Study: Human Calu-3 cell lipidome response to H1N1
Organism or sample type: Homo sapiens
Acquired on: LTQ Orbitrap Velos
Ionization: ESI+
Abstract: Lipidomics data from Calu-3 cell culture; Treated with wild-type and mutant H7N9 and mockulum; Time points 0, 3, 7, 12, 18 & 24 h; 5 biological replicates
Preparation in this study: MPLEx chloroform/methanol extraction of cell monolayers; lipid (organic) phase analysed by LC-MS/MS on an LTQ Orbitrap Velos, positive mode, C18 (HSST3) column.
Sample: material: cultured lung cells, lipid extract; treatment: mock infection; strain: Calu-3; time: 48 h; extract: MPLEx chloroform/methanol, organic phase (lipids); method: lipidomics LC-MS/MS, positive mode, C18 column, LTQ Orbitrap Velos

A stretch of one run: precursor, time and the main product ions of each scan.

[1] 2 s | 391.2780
[
279.079 100
148.924 89
113.034 27
260.978 25
166.952 18
71.067 7
345.893 4
372.984 2
346.685 2
374.105 1
347.724 1
350.820 1
]

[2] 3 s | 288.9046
[
261.789 100
248.026 58
271.170 55
253.009 45
106.115 34
243.019 20
178.059 19
227.209 18
243.921 16
246.086 14
229.167 14
245.046 13
230.876 11
160.938 10
246.943 9
109.087 6
114.017 6
191.184 6
233.256 5
286.016 5
228.186 5
113.043 4
272.197 4
230.195 4
145.098 4
241.081 4
219.244 3
175.115 3
251.012 3
235.124 3
111.077 3
200.093 3
147.022 3
205.232 2
201.110 2
218.176 2
]

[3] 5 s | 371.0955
[
355.065 100
285.006 94
279.953 51
111.043 43
129.053 40
283.094 24
101.058 20
266.995 18
316.855 15
348.897 13
289.947 12
147.062 9
276.811 7
268.974 5
269.965 5
302.772 5
344.846 5
305.857 5
365.746 4
281.048 4
149.043 4
272.001 4
299.060 4
326.851 4
288.920 4
271.959 3
339.031 3
261.940 3
275.197 3
193.871 3
135.864 3
343.910 3
337.074 2
277.287 2
103.887 2
172.799 2
]

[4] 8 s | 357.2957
[
316.854 100
267.964 36
326.849 27
333.888 22
115.037 15
278.810 10
287.003 9
227.922 7
279.952 7
343.884 6
288.805 5
331.873 5
317.856 5
276.812 4
298.843 4
177.042 4
269.077 3
286.808 3
265.938 3
330.918 3
179.041 2
285.987 2
285.007 2
289.950 2
237.916 2
334.892 2
339.871 2
301.827 2
283.947 2
283.965 2
268.968 1
287.999 1
327.849 1
258.799 1
209.912 1
265.976 1
]

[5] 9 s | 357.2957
[
245.101 100
114.995 32
132.946 21
227.052 14
113.111 13
339.150 10
340.107 5
312.032 5
315.872 4
330.030 3
313.991 3
341.062 2
269.093 2
204.886 2
312.958 2
297.175 2
87.109 2
299.104 1
293.176 1
285.012 1
185.053 1
330.927 1
333.879 1
304.191 1
]

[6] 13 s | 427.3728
[
111.043 100
129.053 84
101.059 49
269.207 13
147.063 8
286.834 5
128.952 5
136.060 5
164.918 3
99.115 3
342.798 2
95.941 2
102.090 2
350.171 2
141.056 2
310.375 2
166.807 2
]

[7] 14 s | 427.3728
[
269.167 100
287.143 22
128.990 16
409.123 5
410.235 4
111.016 3
141.116 2
315.355 2
382.893 2
381.871 2
185.130 1
251.174 1
383.798 1
386.723 1
147.113 1
]

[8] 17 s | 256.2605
[
238.198 100
239.145 45
216.019 30
215.004 16
213.062 7
171.217 7
214.058 7
104.110 6
192.167 5
110.119 5
179.110 4
226.870 4
192.986 4
180.020 3
123.120 3
168.139 3
154.814 3
127.050 3
153.972 3
171.964 3
121.982 3
167.161 3
113.138 3
226.143 2
176.101 2
142.044 2
181.149 2
170.215 2
193.936 2
161.919 2
165.954 2
207.190 1
96.084 1
196.238 1
212.087 1
]

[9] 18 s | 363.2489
[
247.022 100
99.099 26
345.182 21
265.074 20
148.992 16
327.228 4
321.797 4
259.242 3
344.044 3
303.137 3
328.093 2
263.261 2
299.934 2
346.181 2
322.829 2
167.167 2
336.777 2
318.304 2
237.029 2
335.185 1
204.021 1
297.264 1
201.122 1
105.029 1
233.187 1
305.076 1
279.238 1
123.029 1
]

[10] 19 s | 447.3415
[
289.027 100
307.145 72
431.128 69
141.086 56
429.919 23
429.282 21
406.061 12
149.000 10
403.859 9
403.055 8
84.986 8
407.045 8
167.057 8
419.713 6
375.008 5
354.210 5
405.231 5
356.914 5
287.201 4
401.872 4
343.037 4
438.260 4
383.430 4
370.078 4
417.323 3
125.039 3
342.038 3
386.934 3
412.180 3
348.959 3
281.922 3
275.075 2
292.180 2
303.794 2
387.757 2
428.143 2
]

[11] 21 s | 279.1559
[
204.974 100
261.204 29
149.007 19
167.047 12
238.000 9
223.124 4
219.142 3
236.974 3
261.949 3
215.240 2
191.144 2
177.178 2
251.120 2
201.221 1
203.234 1
207.972 1
247.096 1
157.189 1
79.017 1
207.111 1
109.109 1
151.185 1
239.007 1
155.056 1
]

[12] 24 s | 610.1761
[
355.065 100
221.081 31
285.006 24
281.048 16
149.043 16
299.058 16
400.979 13
239.091 11
415.033 10
418.989 6
344.973 5
266.996 3
167.054 2
229.920 2
373.079 2
489.039 2
227.922 1
225.039 1
318.847 1
106.886 1
429.070 1
390.167 1
95.110 1
368.877 1
250.993 1
540.617 1
]

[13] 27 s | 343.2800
[
320.850 100
330.846 27
316.854 14
319.852 12
229.920 10
231.918 6
318.850 6
329.850 5
243.096 5
240.228 4
326.850 4
138.991 4
143.008 4
302.837 4
239.915 4
280.810 3
199.069 3
228.851 2
175.152 2
217.958 2
96.977 2
]

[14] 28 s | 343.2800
[
231.139 100
240.300 32
324.956 30
119.051 28
243.055 27
326.095 27
302.805 11
296.922 11
284.978 11
301.743 10
101.113 9
269.185 7
271.049 5
316.161 5
330.175 5
326.900 5
272.051 4
225.107 4
223.112 4
125.026 4
71.102 3
265.195 3
113.087 3
307.155 3
267.258 3
251.206 3
316.999 3
279.932 3
259.089 3
308.281 3
224.068 3
279.281 2
185.091 2
99.925 2
197.188 2
275.316 2
]

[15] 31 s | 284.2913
[
266.131 100
267.149 84
242.827 27
239.218 16
225.107 13
228.845 11
249.210 10
214.116 8
243.953 8
256.267 6
256.980 6
238.079 6
142.025 5
182.106 5
252.112 5
158.131 5
125.038 5
184.127 4
258.044 4
170.185 4
239.840 3
180.979 3
201.025 3
187.053 3
138.063 3
223.066 3
174.800 3
206.990 3
130.094 3
151.116 3
263.728 3
162.876 3
157.069 2
172.937 2
176.992 2
93.077 2
]

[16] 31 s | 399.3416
[
199.070 100
111.043 86
129.053 63
367.741 33
299.159 31
101.058 26
377.736 19
101.094 16
143.008 15
255.193 13
390.759 7
376.746 6
98.983 6
164.855 5
358.753 4
90.101 4
97.936 4
178.158 4
185.999 4
]

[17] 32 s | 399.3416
[
255.136 100
299.137 92
273.182 20
129.011 16
381.029 8
199.052 8
357.816 8
381.972 7
358.776 5
110.948 5
338.968 4
383.056 3
300.317 2
355.081 2
336.817 2
376.800 2
307.008 2
373.032 2
287.239 2
343.109 2
372.377 1
341.021 1
375.809 1
241.216 1
333.849 1
127.116 1
339.843 1
279.081 1
]

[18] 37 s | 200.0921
[
200.092 100
157.025 5
158.976 5
177.006 4
157.972 4
142.001 3
108.043 2
159.005 2
187.001 2
116.971 1
171.089 1
160.011 1
176.988 1
125.970 1
175.983 1
193.004 1
165.973 1
137.010 1
]

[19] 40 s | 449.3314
[
431.841 100
430.800 58
407.710 33
388.888 33
432.940 23
408.791 20
350.976 19
423.063 18
401.085 18
405.082 14
385.967 13
404.260 11
419.652 11
109.027 11
421.851 11
290.040 10
361.407 10
291.185 10
413.931 9
303.071 9
283.196 9
378.810 8
388.094 8
241.003 7
364.197 6
285.025 5
406.924 5
293.875 5
309.227 5
405.685 5
377.019 5
386.705 4
348.955 3
434.050 3
141.181 3
224.193 3
]

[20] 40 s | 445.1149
[
405.786 100
356.895 70
179.033 27
359.024 26
415.780 25
341.013 23
316.853 20
421.836 8
326.849 7
166.151 7
383.398 7
213.153 6
182.013 6
177.897 6
218.112 6
312.232 6
329.101 6
312.732 5
181.030 5
318.838 5
429.093 5
318.857 5
176.907 5
]

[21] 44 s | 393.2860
[
148.973 100
281.049 86
374.810 57
149.920 54
112.970 49
365.888 43
168.979 38
333.002 36
261.862 36
279.155 35
280.136 34
263.093 34
352.948 28
334.017 27
150.969 24
348.732 24
167.907 21
351.759 19
256.970 17
330.026 17
296.096 16
260.995 16
335.977 14
367.043 13
334.852 13
123.139 13
307.947 12
227.081 11
115.151 10
308.852 10
322.283 8
365.247 7
221.111 7
282.855 7
239.300 7
331.963 6
]

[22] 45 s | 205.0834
[
163.820 100
187.085 44
149.034 32
163.168 25
188.082 21
147.063 10
90.890 9
177.059 8
99.031 8
]

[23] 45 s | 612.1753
[
357.063 100
355.066 67
356.066 39
221.081 33
285.005 23
149.043 21
281.047 17
301.054 16
287.003 15
283.044 15
239.090 13
402.977 12
223.078 12
299.057 10
229.921 10
417.030 9
420.989 9
300.058 8
227.924 6
215.981 6
439.988 6
216.966 6
150.042 5
498.747 5
195.146 5
]

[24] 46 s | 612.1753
[
357.038 100
355.132 59
356.016 33
595.059 25
579.037 13
373.152 10
411.362 10
552.306 8
357.658 8
281.152 7
548.721 7
283.002 6
593.672 6
570.765 6
267.041 4
221.215 4
282.106 4
371.088 4
501.910 3
223.098 3
559.001 3
222.122 3
571.620 3
342.086 3
505.056 2
568.229 2
522.337 2
252.856 2
471.195 2
504.219 2
577.147 2
565.734 2
555.700 2
372.153 2
269.018 2
239.787 2
]

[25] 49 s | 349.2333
[
247.102 100
233.070 98
331.179 57
149.012 33
251.141 20
308.861 19
332.174 18
265.160 18
307.881 16
304.981 12
291.356 11
244.751 8
263.891 8
315.904 8
313.113 7
320.111 6
251.855 6
300.858 6
285.173 6
305.802 6
275.016 5
243.145 5
207.098 5
310.988 4
313.721 3
321.162 3
322.122 3
277.037 3
237.200 3
201.927 3
137.063 2
157.168 2
]

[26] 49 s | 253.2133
[
229.920 100
239.916 30
253.213 14
211.909 8
109.100 3
235.201 3
230.925 3
138.991 3
95.084 2
140.989 2
217.191 2
123.115 2
235.167 2
171.868 1
168.980 1
147.115 1
]

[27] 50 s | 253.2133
[
235.153 100
217.098 32
207.145 18
195.007 12
211.021 10
197.126 9
225.168 9
211.975 8
193.059 7
236.128 7
177.162 7
208.923 5
111.146 4
183.174 4
174.998 3
164.967 3
109.106 3
139.131 3
169.040 3
125.052 2
223.102 2
154.827 2
181.135 2
137.172 2
179.097 2
151.182 2
141.012 2
189.112 2
173.108 2
121.089 1
105.069 1
119.091 1
99.059 1
147.176 1
]

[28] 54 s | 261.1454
[
216.907 100
243.288 92
233.098 36
202.996 18
71.025 15
155.111 14
198.786 13
224.987 12
147.092 10
218.012 10
221.004 10
128.989 9
202.188 9
197.908 9
153.060 9
177.102 8
201.057 7
231.080 7
215.104 6
108.903 6
185.040 6
216.072 5
149.155 5
244.117 4
144.076 4
]

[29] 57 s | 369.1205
[
327.074 100
369.120 85
346.903 4
149.044 3
261.064 2
107.964 2
204.863 2
146.828 2
156.939 1
259.965 1
]

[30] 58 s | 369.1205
[
327.040 100
350.877 31
351.786 16
327.993 14
281.050 9
308.967 9
306.239 7
339.234 7
333.250 6
204.949 6
342.914 6
324.360 5
308.031 5
95.093 5
289.033 4
325.930 4
328.852 4
147.017 4
304.055 4
259.199 4
323.134 4
312.979 4
253.214 3
294.029 3
279.949 3
336.186 3
341.989 3
311.164 3
291.085 3
111.043 3
307.175 3
283.861 3
220.974 2
325.031 2
295.111 2
311.865 2
]

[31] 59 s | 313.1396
[
295.200 100
267.259 52
183.093 45
205.131 38
253.156 29
296.175 25
271.959 24
149.010 21
271.220 19
241.038 18
285.873 16
213.094 15
263.300 13
129.044 13
187.026 10
281.206 10
249.097 8
299.269 7
172.158 7
211.097 7
181.172 7
97.118 7
157.180 6
183.927 6
276.999 6
232.884 6
222.999 5
173.002 5
278.106 5
201.119 4
257.250 4
113.123 4
137.159 4
179.117 3
272.832 3
256.112 2
]

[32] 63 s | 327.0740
[
327.074 100
98.983 33
280.808 16
303.824 15
174.990 13
318.852 11
290.804 9
313.820 4
107.965 2
276.813 2
250.999 2
233.033 1
133.084 1
262.796 1
229.921 1
251.042 1
171.077 1
145.987 1
133.829 1
92.879 1
]

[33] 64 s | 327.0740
[
250.990 100
174.972 13
309.301 10
285.795 6
267.145 3
300.068 3
171.148 3
283.043 3
211.177 2
105.045 2
292.234 2
251.747 2
212.991 2
291.282 2
261.188 2
253.144 2
310.252 2
205.173 2
318.987 2
271.266 2
301.051 2
155.105 2
169.054 2
299.108 2
242.106 1
264.116 1
117.146 1
305.080 1
218.093 1
325.107 1
133.080 1
]

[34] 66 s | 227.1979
[
227.197 100
95.084 59
109.100 50
135.115 35
100.111 35
121.100 31
123.115 20
111.020 19
107.084 19
149.130 19
97.100 16
209.153 15
125.094 14
113.095 13
204.010 12
168.157 11
97.025 11
209.189 10
167.067 10
127.074 9
104.913 9
95.006 9
119.082 9
186.000 9
144.911 8
191.151 8
]

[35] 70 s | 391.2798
[
279.081 100
148.945 91
113.047 32
261.001 28
166.987 19
71.085 7
278.262 3
373.903 2
372.801 2
]

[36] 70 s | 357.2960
[
316.854 100
267.964 35
115.037 29
326.849 28
227.922 12
287.003 6
298.843 5
115.963 4
286.007 3
237.916 3
317.859 2
323.012 2
209.914 2
268.970 2
106.882 2
268.991 2
339.260 1
298.954 1
224.146 1
]

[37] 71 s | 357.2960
[
245.141 100
115.048 33
132.964 18
227.135 14
315.747 7
340.013 7
338.957 7
297.079 4
316.777 4
314.873 2
311.167 1
348.885 1
312.960 1
340.759 1
293.930 1
87.038 1
]

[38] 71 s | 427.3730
[
111.043 100
129.053 74
101.059 52
136.060 9
269.206 8
147.063 7
425.056 2
116.939 2
348.150 2
151.992 2
202.188 2
190.021 2
]

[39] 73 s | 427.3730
[
269.107 100
287.136 24
128.962 12
410.135 4
408.978 3
111.058 2
141.137 2
268.085 2
251.242 2
363.902 2
315.189 2
147.002 1
269.902 1
366.929 1
298.021 1
]

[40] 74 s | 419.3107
[
149.021 100
318.853 19
369.739 11
336.075 7
267.036 7
347.240 7
132.135 7
236.933 6
94.056 6
90.115 6
119.072 6
207.025 5
]
